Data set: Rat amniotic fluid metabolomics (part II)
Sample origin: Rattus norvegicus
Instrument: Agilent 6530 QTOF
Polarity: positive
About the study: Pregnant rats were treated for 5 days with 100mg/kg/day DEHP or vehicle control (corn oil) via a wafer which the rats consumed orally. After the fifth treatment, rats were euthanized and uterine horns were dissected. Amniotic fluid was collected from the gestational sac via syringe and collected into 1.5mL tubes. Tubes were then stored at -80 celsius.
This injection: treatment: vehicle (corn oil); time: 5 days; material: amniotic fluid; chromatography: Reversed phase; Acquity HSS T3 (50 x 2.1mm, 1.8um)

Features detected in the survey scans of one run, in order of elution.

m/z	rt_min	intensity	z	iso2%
149.060	17.39	2.5e3	-	-
277.179	17.42	4.0e3	-	-
178.580	17.42	1.9e3	-	-
133.974	17.42	1.8e3	-	-
311.118	17.44	2.6e3	-	-
209.153	17.44	2.0e3	-	-
153.573	17.45	7.7e3	2	-
227.165	17.45	3.3e3	-	-
174.087	17.45	2.2e3	-	-
249.150	17.45	5.8e3	-	-
255.161	17.45	1.7e3	-	-
274.274	17.47	2.9e3	1	-
255.159	17.49	2.4e3	-	-
156.991	17.49	2.1e3	-	-
195.109	17.50	1.7e3	-	-
334.296	17.51	2.4e3	1	-
194.136	17.55	3.3e3	-	-
333.178	17.55	1.8e3	-	-
170.990	17.56	1.8e3	-	-
172.170	17.57	7.6e3	1	-
249.180	17.59	2.5e3	-	-
209.151	17.60	2.4e3	-	-
264.193	17.60	2.3e3	-	-
136.039	17.60	2.3e3	-	-
243.101	17.60	1.9e3	-	-
296.220	17.61	3.9e3	1	-
170.992	17.63	1.7e3	-	-
373.236	17.64	5.1e3	1	-
136.045	17.64	1.8e3	-	-
351.251	17.65	3.4e3	-	-
430.227	17.65	2.8e3	-	-
140.992	17.65	3.9e3	-	-
267.163	17.65	2.9e3	-	-
187.586	17.68	2.0e3	-	-
136.043	17.69	2.1e3	-	-
317.174	17.70	5.4e3	1	-
273.182	17.70	5.1e3	1	-
279.102	17.70	2.4e3	1	-
233.191	17.70	1.8e3	-	-
374.168	17.70	1.8e3	-	-
269.174	17.71	4.9e3	1	-
237.145	17.71	3.5e3	-	-
170.989	17.71	1.7e3	-	-
140.067	17.74	2.0e3	-	-
207.137	17.80	2.5e3	-	-
143.031	17.80	2.8e3	-	-
253.162	17.80	1.9e3	-	-
221.151	17.83	2.4e3	-	-
140.962	17.87	2.7e3	-	-
170.989	17.87	1.9e3	-	-
581.300	17.90	2.5e3	1	-
173.975	17.90	2.1e3	-	-
159.998	17.90	1.7e3	-	-
409.259	17.90	4.2e3	1	-
479.336	17.90	3.6e3	1	-
123.004	17.91	5.4e3	-	-
245.116	17.94	4.4e3	1	-
129.026	17.94	3.2e3	-	-
296.218	17.94	1.8e3	-	-
829.375	17.96	2.6e3	1	52
280.188	17.97	5.0e3	-	-
139.968	17.97	2.6e3	-	-
235.168	17.98	3.2e3	-	-
301.133	17.99	4.2e3	-	-
136.040	17.99	1.9e3	-	-
148.580	17.99	1.8e3	-	-
168.025	18.00	2.3e3	-	-
111.117	18.00	1.9e3	-	-
155.029	18.01	1.8e3	-	-
129.127	18.01	1.8e3	-	-
168.020	18.03	2.0e3	-	-
173.974	18.04	1.9e3	-	-
170.993	18.05	1.7e3	-	-
140.993	18.07	4.0e3	-	-
291.192	18.07	2.2e3	1	-
225.147	18.10	1.7e3	-	-
168.016	18.11	2.4e3	-	-
144.984	18.11	3.2e3	-	-
139.972	18.12	2.1e3	-	-
222.960	18.14	1.8e3	-	-
200.025	18.16	2.7e3	-	-
301.134	18.17	2.9e3	-	-
111.117	18.18	3.3e3	1	-
199.169	18.18	3.3e3	-	-
148.581	18.18	1.8e3	-	-
315.125	18.20	2.4e3	-	-
156.991	18.20	2.3e3	-	-
197.553	18.20	2.0e3	-	-
149.060	18.21	7.0e3	-	-
207.135	18.22	2.0e3	-	-
289.144	18.22	1.7e3	-	-
497.348	18.23	2.3e3	1	-
170.989	18.23	1.9e3	-	-
581.304	18.23	1.7e3	-	-
519.330	18.24	4.6e3	1	-
275.162	18.24	3.0e3	1	-
253.179	18.25	1.9e3	-	-
173.975	18.26	1.9e3	-	-
136.041	18.26	1.9e3	-	-
267.190	18.26	1.7e3	1	-
